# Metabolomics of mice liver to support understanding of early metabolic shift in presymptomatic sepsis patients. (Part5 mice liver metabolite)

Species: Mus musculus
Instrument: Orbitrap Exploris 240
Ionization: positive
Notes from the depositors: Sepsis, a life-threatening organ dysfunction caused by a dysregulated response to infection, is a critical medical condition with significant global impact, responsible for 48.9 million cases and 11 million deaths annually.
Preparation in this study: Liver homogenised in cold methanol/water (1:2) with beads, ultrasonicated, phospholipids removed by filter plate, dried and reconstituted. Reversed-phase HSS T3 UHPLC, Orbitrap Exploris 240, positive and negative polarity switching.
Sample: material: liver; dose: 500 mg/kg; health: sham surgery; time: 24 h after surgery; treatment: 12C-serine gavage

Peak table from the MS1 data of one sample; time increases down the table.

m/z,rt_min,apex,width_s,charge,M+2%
215.995,1.46,6.5e5,3,-,-
210.089,1.46,4.0e5,2,-,-
162.076,1.46,3.9e5,3,-,-
117.068,1.46,2.8e5,3,-,-
285.053,1.47,3.3e5,2,-,-
120.065,1.47,1.8e5,2,-,-
262.103,1.47,1.5e5,3,-,-
104.107,1.49,1.2e6,7,-,-
118.943,1.49,1.5e5,21,-,-
173.042,1.50,6.4e5,4,-,-
168.087,1.50,4.1e5,4,-,-
150.076,1.50,2.3e5,3,-,-
586.195,1.50,1.8e5,5,-,-
465.169,1.50,1.8e5,3,-,-
115.087,1.50,1.5e5,3,-,-
168.066,1.51,9.4e5,3,-,-
260.053,1.51,4.2e5,4,1,7
144.066,1.51,3.1e5,7,-,-
69.045,1.52,5.1e5,15,-,-
335.095,1.52,1.6e5,3,-,-
269.116,1.53,5.9e5,2,-,-
89.964,1.53,5.2e5,7,-,-
286.115,1.53,3.9e5,2,-,-
177.956,1.53,1.7e5,26,-,-
90.055,1.54,1.5e6,3,-,-
134.027,1.54,1.1e6,2,-,-
100.076,1.54,1.1e6,3,-,-
218.113,1.54,9.4e5,2,1,9
87.044,1.54,9.1e5,2,-,-
317.193,1.54,7.1e5,2,-,-
162.956,1.54,6.5e5,3,-,-
102.055,1.54,6.3e5,3,-,-
263.087,1.54,5.8e5,2,-,-
200.103,1.54,5.8e5,2,-,-
250.086,1.54,5.8e5,2,-,-
203.103,1.54,5.3e5,2,-,-
143.082,1.54,4.6e5,2,-,-
278.128,1.54,4.2e5,3,-,-
218.150,1.54,3.8e5,2,-,-
252.144,1.54,3.7e5,2,-,-
133.074,1.54,3.5e5,3,-,-
481.014,1.54,3.3e5,2,-,-
97.028,1.54,3.2e5,3,-,-
188.128,1.54,3.1e5,3,-,-
88.022,1.54,2.9e5,3,-,-
161.092,1.54,2.9e5,2,-,-
262.103,1.54,2.9e5,2,-,-
187.071,1.54,2.7e5,3,-,-
333.188,1.54,2.5e5,2,-,-
227.114,1.54,2.4e5,2,-,-
163.940,1.54,2.2e5,3,-,-
304.162,1.54,2.1e5,3,-,-
130.050,1.54,1.7e5,3,-,-
374.215,1.54,1.6e5,2,-,-
205.082,1.54,1.5e5,4,-,-
221.113,1.54,1.5e5,2,-,-
162.076,1.54,1.5e5,3,-,-
276.119,1.55,1.4e6,3,-,-
201.087,1.55,1.4e6,3,-,-
219.097,1.55,1.3e6,2,-,-
249.108,1.55,1.2e6,3,-,-
148.060,1.55,5.3e5,3,-,-
157.061,1.55,3.5e5,2,-,-
258.109,1.55,3.5e5,3,-,-
298.151,1.55,3.0e5,2,-,-
104.071,1.55,2.5e5,3,-,-
277.089,1.55,2.4e5,3,-,-
255.107,1.55,1.9e5,3,-,-
172.992,1.55,1.8e5,26,-,-
173.092,1.55,1.6e5,3,-,-
210.061,1.57,1.2e6,3,1,-
255.145,1.57,1.1e6,3,-,-
74.096,1.57,3.1e5,15,-,-
244.129,1.57,2.4e5,3,-,-
193.064,1.58,2.8e5,3,-,-
215.016,1.58,2.4e5,4,-,-
459.184,1.60,1.0e6,3,-,-
521.106,1.60,7.7e5,3,1,56
252.078,1.60,4.4e5,3,-,-
302.026,1.60,2.6e5,3,-,-
284.015,1.60,2.0e5,3,-,-
268.052,1.60,1.6e5,3,-,-
127.032,1.60,1.5e5,3,-,-
210.089,1.60,1.5e5,3,-,-
119.959,1.60,1.5e5,17,-,-
277.103,1.61,8.7e5,4,1,-
259.092,1.61,7.0e5,3,1,-
292.018,1.61,3.4e5,4,1,43
116.107,1.64,2.5e5,4,-,-
217.118,1.65,3.6e5,4,-,-
288.228,1.66,1.8e5,4,-,-
251.070,1.67,2.1e5,4,-,-
89.964,1.68,6.6e5,21,-,-
188.115,1.68,1.5e5,4,2,-
74.096,1.70,8.8e5,6,1,-
189.123,1.71,3.6e5,4,1,-
264.873,1.71,2.2e5,13,-,-
263.889,1.71,1.9e5,12,-,-
248.160,1.72,5.2e5,3,1,-
248.113,1.72,4.6e5,4,1,-
141.066,1.72,2.8e5,3,-,-
198.087,1.76,1.2e6,3,1,-
281.107,1.76,3.9e5,3,-,-
187.108,1.77,1.1e6,4,1,-
232.129,1.77,9.4e5,4,1,2
69.045,1.77,4.5e5,16,-,-
317.193,1.77,3.0e5,4,-,-
147.076,1.77,2.2e5,4,-,-
173.092,1.78,1.9e5,3,-,-
119.090,1.82,8.1e5,3,1,-
218.011,1.82,6.2e5,3,-,-
253.129,1.82,5.1e5,3,-,-
289.085,1.82,3.6e5,2,-,-
363.151,1.82,2.8e5,3,1,-
389.104,1.83,3.8e5,2,1,-
177.087,1.84,1.4e6,3,-,-
204.098,1.84,1.6e5,3,-,-
418.157,1.85,9.9e5,8,1,2
323.211,1.85,2.7e5,2,-,-
144.048,1.86,1.2e6,2,-,-
104.071,1.86,7.9e5,2,-,-
287.117,1.86,4.1e5,3,-,-
101.060,1.86,2.1e5,3,-,-
684.256,1.86,2.0e5,3,1,-
347.204,1.86,1.9e5,2,-,-
667.230,1.86,1.5e5,2,-,-
222.112,1.88,1.1e6,6,1,5
289.187,1.88,3.3e5,3,1,-
260.172,1.88,2.3e5,5,-,-
256.275,1.89,4.2e5,3,-,-
245.161,1.89,3.3e5,3,-,-
167.091,1.89,2.9e5,16,1,-
180.069,1.89,2.7e5,3,1,-
207.098,1.89,2.6e5,3,-,-
245.113,1.89,2.6e5,3,-,-
255.145,1.89,2.5e5,3,-,-
244.111,1.89,2.1e5,3,-,-
140.143,1.89,2.1e5,3,-,-
246.156,1.90,1.5e6,3,-,-
132.958,1.90,2.8e5,42,-,-
134.081,1.91,7.9e5,3,-,-
241.130,1.91,4.7e5,3,-,-
114.091,1.91,2.3e5,37,-,-
185.128,1.91,1.7e5,6,2,-
84.044,1.92,1.1e6,3,1,-
73.969,1.93,2.9e5,8,-,-
97.028,1.95,4.9e5,2,-,-
195.086,1.96,1.4e6,3,1,-
127.039,1.96,1.1e6,3,1,-
295.011,1.96,8.1e5,3,1,11
173.092,1.96,7.4e5,3,1,-
233.042,1.96,7.0e5,3,1,10
246.181,1.96,4.8e5,3,-,-
276.155,1.96,4.6e5,3,-,-
489.090,1.96,3.1e5,3,-,-
69.034,1.96,2.8e5,3,-,-
109.028,1.96,2.7e5,3,-,-
238.109,1.96,2.4e5,3,-,-
317.218,1.96,1.9e5,3,1,-
203.103,1.96,1.6e5,7,-,-
91.039,1.96,1.5e5,3,-,-
394.936,1.96,1.5e5,3,-,-
443.085,1.96,1.5e5,3,-,-
333.213,1.97,2.2e5,3,-,-
205.082,1.97,1.7e5,3,-,-
119.959,1.97,1.4e5,28,-,-
272.172,1.99,2.3e5,3,1,-
205.101,2.00,3.8e5,3,1,-
130.086,2.00,3.0e5,4,-,-
418.157,2.04,9.3e5,15,1,3
264.873,2.04,2.3e5,6,-,-
263.889,2.04,1.8e5,6,-,-
150.969,2.04,1.5e5,49,-,-
172.060,2.05,5.6e5,4,1,-
130.050,2.05,4.6e5,4,-,-
189.087,2.06,1.1e6,4,1,-
251.070,2.06,4.8e5,3,1,-
102.055,2.06,2.5e5,4,-,-
211.069,2.06,2.2e5,4,-,-
303.203,2.08,1.7e5,4,-,-
190.964,2.09,8.3e5,4,1,5
210.089,2.09,3.4e5,4,-,-
189.073,2.09,2.3e5,10,1,-
162.969,2.09,2.2e5,4,-,-
144.958,2.09,2.1e5,4,-,-
308.899,2.09,1.7e5,7,1,11
233.113,2.10,1.5e6,4,1,-
361.220,2.11,1.8e5,4,-,-
264.101,2.12,3.1e5,4,-,-
101.060,2.15,4.3e5,4,1,-
230.113,2.15,3.7e5,4,1,-
73.969,2.15,2.6e5,11,-,-
176.984,2.15,1.7e5,4,-,-
189.123,2.16,2.6e5,4,1,-
346.208,2.19,1.5e5,4,1,-
201.123,2.20,1.7e5,4,-,-
246.156,2.21,1.0e6,5,1,-
123.055,2.22,1.9e5,56,-,-
158.118,2.28,8.4e5,4,1,-
104.053,2.33,1.5e6,4,1,5
249.983,2.33,2.8e5,4,-,-
102.055,2.33,1.9e5,4,-,-
353.029,2.33,1.6e5,3,-,-
333.188,2.34,3.2e5,5,1,-
274.187,2.40,6.5e5,4,1,-
237.090,2.40,2.7e5,4,1,-
114.091,2.40,1.9e5,7,-,-
117.959,2.42,1.5e6,107,-,-
260.160,2.42,6.1e5,4,1,-
73.969,2.42,2.6e5,7,-,-
118.086,2.45,9.2e5,16,-,-
145.049,2.45,2.5e5,5,-,-
85.028,2.45,2.1e5,5,-,-
90.055,2.45,2.0e5,3,-,-
80.049,2.46,5.5e5,22,-,-
141.066,2.46,3.6e5,4,1,-
161.092,2.47,1.2e6,4,1,-
260.197,2.47,1.0e6,4,1,-
183.074,2.47,1.5e5,4,-,-
276.167,2.53,1.4e6,5,1,-
73.969,2.57,2.3e5,5,-,-
191.103,2.58,3.6e5,4,1,-
120.066,2.58,1.6e5,5,-,-
218.113,2.60,1.2e6,4,1,-
200.103,2.60,1.0e6,4,1,-
201.087,2.60,8.2e5,4,1,-
84.044,2.61,1.5e6,3,1,-
73.969,2.62,2.9e5,16,-,-
229.975,2.62,1.5e5,4,-,-
306.159,2.64,8.1e5,5,1,5
269.161,2.64,3.4e5,4,1,-
172.097,2.66,3.1e5,4,1,-
114.055,2.66,1.8e5,5,-,-
269.161,2.76,6.1e5,5,1,-
309.138,2.79,2.3e5,4,1,-
188.074,2.79,1.5e5,4,-,-
85.028,2.82,2.3e5,3,-,-
187.058,2.84,1.4e6,4,1,1
133.050,2.84,1.1e6,5,1,-
150.076,2.84,8.4e5,5,1,-
115.039,2.84,3.5e5,5,1,-
73.028,2.84,1.7e5,5,-,-
231.097,2.86,1.6e5,5,1,-
118.086,2.94,8.8e5,21,-,-
80.049,2.94,5.4e5,20,-,-
265.085,2.96,2.0e5,5,1,-
69.045,2.99,4.0e5,78,-,-
166.086,2.99,1.8e5,5,-,-
72.081,3.07,3.8e5,5,-,-
118.086,3.09,8.6e5,6,-,-
114.091,3.09,2.0e5,32,-,-
88.076,3.13,2.2e5,99,-,-
212.113,3.16,7.5e5,5,1,-
163.060,3.16,5.1e5,4,1,-
217.068,3.16,3.8e5,4,1,-
118.086,3.21,8.7e5,33,-,-
80.049,3.23,5.2e5,11,-,-
306.159,3.25,2.8e5,5,1,4
117.959,3.28,1.6e6,93,-,-
89.964,3.28,8.4e5,137,-,-
191.103,3.28,6.0e5,5,1,-
264.873,3.28,3.2e5,109,-,-
263.889,3.28,2.7e5,109,-,-
278.117,3.32,5.7e5,4,1,5
112.051,3.32,4.6e5,5,1,-
244.093,3.32,2.6e5,4,1,-
139.050,3.32,1.7e5,4,1,-
251.106,3.36,7.8e5,5,1,5
80.049,3.36,5.4e5,30,-,-
286.122,3.37,2.5e5,6,1,-
176.972,3.40,2.2e5,183,-,-
441.111,3.42,2.0e5,5,1,7
304.162,3.47,5.5e5,5,1,-
246.145,3.47,4.6e5,5,1,-
201.087,3.51,2.6e5,5,1,-
175.108,3.53,6.8e5,4,1,-
72.081,3.53,2.1e5,6,-,-
205.118,3.53,1.8e5,4,1,-
107.070,3.56,1.9e5,7,-,-
135.969,3.61,4.6e5,131,-,-
177.956,3.66,1.6e5,128,-,-
136.062,3.67,2.0e5,6,-,-
278.572,3.70,2.7e5,7,2,-
246.145,3.76,8.4e5,5,1,-
208.653,3.76,1.9e5,6,2,-
118.086,3.77,8.7e5,8,-,-
86.096,3.79,1.5e6,2,-,-
73.969,3.81,2.6e5,59,-,-
87.100,3.81,2.5e5,3,-,-
232.027,3.82,2.6e5,5,1,10
116.107,3.82,2.6e5,6,1,-
69.070,3.82,1.7e5,5,-,-
345.224,3.82,1.6e5,6,1,-
114.091,3.91,1.8e5,51,-,-
374.166,3.92,2.9e5,6,1,-
73.969,3.97,2.5e5,10,-,-
313.310,3.98,2.0e5,320,-,-
73.969,4.01,3.1e5,9,-,-
189.123,4.02,5.6e5,5,1,-
242.089,4.02,3.7e5,6,1,9
141.158,4.03,1.3e6,5,1,2
95.153,4.03,7.1e5,5,1,2
191.103,4.03,3.0e5,4,1,-
118.086,4.04,1.1e6,13,-,-
140.152,4.05,1.5e5,5,-,-
118.086,4.08,1.1e6,6,-,-
150.055,4.09,6.8e5,8,1,-
168.066,4.10,6.2e5,8,1,-
69.045,4.10,4.6e5,94,-,-
162.956,4.14,2.3e5,118,-,-
384.188,4.14,1.9e5,6,1,-
345.224,4.16,2.4e5,5,1,-
133.105,4.17,1.3e6,5,1,-
232.027,4.17,8.8e5,5,1,11
447.202,4.17,5.8e5,3,1,10
73.969,4.17,2.7e5,5,-,-
317.182,4.17,2.1e5,4,1,-
763.311,4.17,1.9e5,3,1,-
502.130,4.17,1.7e5,3,2,-
362.113,4.17,1.5e5,4,-,-
317.116,4.18,3.4e5,3,1,15
578.297,4.18,2.2e5,3,1,-
363.121,4.18,2.1e5,3,1,-
221.095,4.20,4.8e5,5,1,-
264.138,4.20,4.0e5,3,1,-
237.090,4.21,2.4e5,5,1,-
388.230,4.21,1.5e5,4,1,-
143.081,4.22,3.3e5,3,-,-
367.143,4.22,2.3e5,3,-,-
261.094,4.23,3.4e5,3,-,-
239.113,4.24,2.3e5,3,-,-
90.055,4.24,2.3e5,3,-,-
256.139,4.24,1.9e5,3,-,-
138.043,4.25,4.1e5,2,1,-
74.096,4.25,3.8e5,14,1,-
268.141,4.25,2.1e5,4,-,-
118.966,4.25,1.7e5,46,-,-
273.084,4.26,1.4e6,3,1,-
295.066,4.26,6.7e5,3,-,-
335.006,4.26,5.7e5,5,1,42
90.055,4.26,5.2e5,3,-,-
132.958,4.26,3.1e5,8,-,-
175.002,4.26,3.0e5,4,-,-
146.118,4.26,1.9e5,5,-,-
132.066,4.28,2.4e5,4,-,-
118.086,4.29,1.0e6,22,-,-
89.964,4.29,4.8e5,4,-,-
73.969,4.29,2.9e5,33,-,-
215.103,4.30,2.5e5,4,-,-
259.171,4.31,3.7e5,2,2,-
215.994,4.31,1.6e5,5,-,-
193.064,4.32,4.0e5,3,-,-
382.717,4.32,2.4e5,3,2,-
176.038,4.32,1.7e5,3,-,-
319.140,4.35,1.7e5,3,-,-
89.964,4.36,4.9e5,7,-,-
148.977,4.36,1.9e5,67,-,-
317.193,4.36,1.7e5,3,-,-
445.252,4.36,1.6e5,3,-,-
167.091,4.37,7.0e5,9,1,-
146.118,4.37,4.3e5,9,1,-
139.050,4.37,1.8e5,4,-,-
262.129,4.38,5.1e5,3,-,-
152.107,4.38,5.0e5,7,1,-
112.051,4.38,4.3e5,3,-,-
228.134,4.38,2.5e5,4,-,-
226.082,4.38,1.9e5,3,-,-
246.145,4.39,7.8e5,4,1,-
189.073,4.39,7.2e5,7,1,-
403.230,4.39,5.9e5,3,-,-
269.113,4.39,4.9e5,3,-,-
229.118,4.39,2.3e5,4,-,-
201.123,4.39,2.3e5,3,-,-
264.101,4.39,2.3e5,4,-,-
347.664,4.39,1.5e5,2,-,-
123.044,4.41,6.5e5,3,-,-
147.044,4.41,4.9e5,3,-,-
395.233,4.41,4.8e5,2,2,-
252.151,4.41,4.0e5,3,-,-
282.006,4.41,3.6e5,4,-,-
119.049,4.41,3.0e5,3,-,-
204.063,4.41,2.6e5,4,-,-
347.211,4.41,1.8e5,2,-,-
472.749,4.42,5.7e5,2,2,-
289.151,4.42,5.6e5,3,-,-
272.124,4.42,1.6e5,2,-,-
205.118,4.43,6.3e5,3,1,-
187.108,4.43,4.2e5,3,-,-
134.081,4.43,1.7e5,4,-,-
158.154,4.44,1.2e6,3,1,-
207.080,4.44,7.8e5,3,-,-
233.113,4.44,3.1e5,4,-,-
408.720,4.44,2.9e5,3,-,-
230.125,4.44,1.6e5,3,-,-
345.224,4.45,5.5e5,3,1,-
104.053,4.45,5.1e5,4,-,-
258.181,4.45,3.8e5,3,-,-
237.145,4.45,1.7e5,2,-,-
219.097,4.45,1.6e5,3,-,-
258.108,4.46,1.3e6,3,-,-
